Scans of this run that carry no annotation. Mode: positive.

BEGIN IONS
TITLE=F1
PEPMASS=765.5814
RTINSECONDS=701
101.0598 41
152.0008 22
196.8554 22
198.8559 35
254.8203 22
255.1153 28
256.8167 43
258.8110 30
312.7805 29
314.7844 22
350.9346 22
370.7544 24
372.7381 37
374.7315 51
392.9519 22
430.7050 24
432.6916 80
448.6644 22
488.6604 25
490.6508 67
548.6193 35
550.6096 100
552.6028 74
597.3262 27
604.5780 41
606.5649 32
608.5718 29
610.5699 22
END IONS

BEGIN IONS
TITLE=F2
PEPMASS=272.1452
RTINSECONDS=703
78.0201 13
111.0907 11
118.0528 10
121.0653 13
122.0477 10
124.0789 10
129.0664 12
134.0555 13
136.0424 11
147.0770 12
148.0758 100
149.0624 24
150.0446 14
172.0418 12
174.0765 9
177.0912 10
190.0819 9
213.0956 14
213.1353 13
214.0811 10
215.1062 11
216.1191 14
229.1151 9
229.1753 8
230.1353 76
231.1169 45
231.1372 25
254.1303 11
END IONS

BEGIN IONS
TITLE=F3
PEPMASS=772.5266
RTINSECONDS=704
80.9341 22
135.9427 23
196.8650 21
254.8183 52
256.8133 46
258.8112 31
293.1593 21
299.1391 20
316.7696 23
370.7369 21
372.7339 48
374.7285 28
393.9507 21
395.7997 30
430.6895 100
430.7812 21
432.6925 45
434.6879 58
450.8257 21
488.6551 31
490.6522 57
548.6061 29
550.6022 28
552.6177 25
554.5892 25
606.5580 24
608.5645 20
610.5577 27
END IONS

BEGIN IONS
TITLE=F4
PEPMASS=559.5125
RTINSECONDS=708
80.9360 14
96.9066 12
107.9574 15
116.0761 11
123.1066 13
140.8919 13
145.9246 12
146.0616 15
147.0060 11
177.9962 15
186.9922 11
190.0119 20
196.8594 14
198.8628 14
212.0385 15
244.1530 12
256.8092 12
266.0984 12
266.9747 15
270.0922 12
327.1624 13
329.1683 16
333.1983 16
350.1438 14
382.0443 14
386.1623 11
484.1745 12
559.5085 100
END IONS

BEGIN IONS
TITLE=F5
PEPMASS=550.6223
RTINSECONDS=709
80.9324 8
147.0008 7
151.0065 7
153.0017 7
156.1034 9
175.0275 9
196.8573 7
198.8522 8
200.8907 10
204.0589 7
219.9589 10
237.1099 8
237.1650 9
249.0133 9
254.8157 9
256.8273 11
258.8127 27
297.3337 8
314.8574 9
327.9792 7
337.1909 8
385.1083 7
504.5045 8
514.3888 7
517.2783 9
547.2459 8
547.3389 11
550.6255 100
END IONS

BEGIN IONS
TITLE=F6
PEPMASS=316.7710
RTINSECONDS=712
80.9330 89
82.9307 57
107.1427 60
124.0743 47
128.0609 66
134.9800 74
138.8929 64
139.0640 68
140.8963 47
140.9199 60
142.8926 46
147.0021 55
159.0025 48
175.0744 61
178.0965 57
189.1072 100
196.1510 68
198.8526 54
198.9843 51
201.0649 76
209.2307 55
213.1066 62
221.1067 59
232.1035 52
256.1184 78
273.1220 51
275.0967 54
279.1406 56
END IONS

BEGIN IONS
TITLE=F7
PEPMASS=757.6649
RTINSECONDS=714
114.9949 14
175.1276 14
183.1171 15
196.8572 15
206.8844 16
254.8180 22
256.8149 17
283.8410 14
318.9947 16
347.8602 14
349.1368 14
372.7350 19
411.2416 15
427.7426 15
430.6952 24
432.6853 58
433.8241 15
434.6929 46
436.6839 21
477.9966 17
488.6504 100
490.6508 48
492.6504 44
544.6161 30
546.6062 41
548.6112 31
550.6249 19
643.5273 14
END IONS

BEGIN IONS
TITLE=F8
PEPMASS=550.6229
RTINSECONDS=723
105.0012 6
136.0495 7
138.8979 7
147.0362 7
168.0318 10
175.0170 7
196.8541 7
199.0157 8
201.7905 7
233.0165 8
243.9448 6
255.0491 6
256.8212 12
275.1073 7
276.0974 7
280.9977 9
291.1074 6
298.3526 6
299.3501 7
319.1293 6
338.1588 6
347.1409 7
378.1531 7
400.2141 6
439.3854 8
491.2644 6
547.3574 7
550.6254 100
END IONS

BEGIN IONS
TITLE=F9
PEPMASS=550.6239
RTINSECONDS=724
104.9809 8
131.0004 7
134.9872 7
138.8956 8
142.8882 8
146.9928 7
147.9924 8
191.0811 6
192.0662 8
196.8545 13
198.8530 10
200.9893 7
222.9052 7
229.0071 6
248.1326 7
249.1011 6
254.8169 10
288.0966 7
290.1822 7
296.2891 8
297.2034 6
318.8807 7
335.8707 6
337.0996 7
435.0833 7
545.1413 7
547.3392 7
550.6249 100
END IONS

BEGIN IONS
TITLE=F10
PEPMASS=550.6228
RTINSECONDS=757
82.9295 10
117.0806 13
138.8936 10
148.0116 10
150.0015 10
176.0492 10
186.0824 10
196.8529 11
198.8547 19
200.8542 10
213.9182 10
216.9205 10
233.0220 16
236.1279 12
252.0335 11
254.1366 10
256.8083 12
258.8165 13
260.1262 10
271.3151 11
285.1346 10
298.3459 11
321.1242 10
479.9446 11
508.5382 17
510.5539 12
548.3524 15
550.6249 100
END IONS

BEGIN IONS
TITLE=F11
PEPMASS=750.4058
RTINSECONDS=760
86.0881 10
137.0948 9
168.0346 9
219.9526 9
233.0223 14
254.0447 8
254.8172 12
312.7768 14
372.7373 11
373.7624 12
374.7303 13
428.6972 22
429.7357 9
430.7020 27
431.7264 8
432.6952 20
434.6875 8
488.6503 12
511.5625 9
527.3037 10
542.7019 8
588.5947 9
685.6343 9
699.3080 8
709.3749 100
710.3842 62
711.3796 38
712.3804 23
END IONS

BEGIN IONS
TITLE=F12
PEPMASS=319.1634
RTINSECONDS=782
82.9303 12
95.0449 13
156.0494 15
183.1661 11
186.0915 11
188.1174 14
198.8595 17
199.1003 15
203.0160 13
212.1031 15
213.1076 45
215.1154 12
236.0967 24
237.1105 49
239.1078 12
251.1300 11
252.1207 13
259.2115 12
261.0984 13
262.8311 12
263.1116 18
273.1599 12
278.1380 23
279.1392 16
302.1325 23
303.1345 13
317.1273 12
319.1631 100
END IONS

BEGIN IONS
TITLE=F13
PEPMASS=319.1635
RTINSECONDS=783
107.0321 9
108.0506 9
113.0229 7
121.9514 7
146.0594 9
153.0880 7
154.8518 9
161.0730 7
167.0182 8
191.1227 8
196.0822 7
197.0744 8
213.0793 7
213.1083 30
214.1116 7
215.0901 8
225.1013 8
234.0863 8
236.0954 12
237.1111 13
238.1058 13
258.1309 9
263.1156 10
278.1334 20
278.1712 9
301.1374 8
304.1432 8
319.1631 100
END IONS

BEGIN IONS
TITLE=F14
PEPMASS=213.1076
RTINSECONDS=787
63.0620 9
94.0184 9
104.0378 13
107.0473 15
109.0404 13
117.0488 12
123.0827 12
129.0354 12
130.0535 17
131.0501 20
132.0573 19
144.0579 18
145.0669 45
146.0428 9
146.0748 34
155.0650 12
157.1762 15
172.0812 12
173.0869 40
174.0956 10
175.1069 16
182.0671 9
186.0832 9
190.0691 10
197.0715 10
199.0780 9
211.1167 13
213.1077 100
END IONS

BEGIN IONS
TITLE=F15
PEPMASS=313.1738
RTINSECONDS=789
112.9047 15
140.0583 12
145.0665 10
148.0751 20
149.0484 12
151.0582 12
162.0789 12
167.1057 11
171.0764 14
172.0819 27
186.0912 10
189.1033 12
190.0881 11
191.1201 12
198.0918 12
207.0434 15
213.1122 29
213.1405 10
225.1045 11
229.0738 15
230.1349 100
231.1362 20
254.1356 42
255.1442 13
256.1136 20
257.0934 26
270.1320 11
272.1489 13
END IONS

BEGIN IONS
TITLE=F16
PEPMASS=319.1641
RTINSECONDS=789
83.9855 10
127.9963 11
134.0514 13
136.0846 11
148.1234 10
150.0702 12
172.0816 10
186.0966 11
196.0851 15
213.1061 34
214.1080 11
225.1492 10
237.1089 26
239.1104 10
247.0634 11
249.1080 10
250.1225 11
251.1075 11
260.1785 12
264.1149 11
266.1282 10
271.0215 10
276.1410 13
278.1387 24
278.1830 13
302.1320 11
317.1799 11
319.1625 100
END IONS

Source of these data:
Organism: Porites
Mass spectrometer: maXis
Study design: Coral (Porites) samples were collected to allow 3D visualization of the coral metabolome.
Material: coral tissue
Data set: 3D Coral Metabolomics
Repository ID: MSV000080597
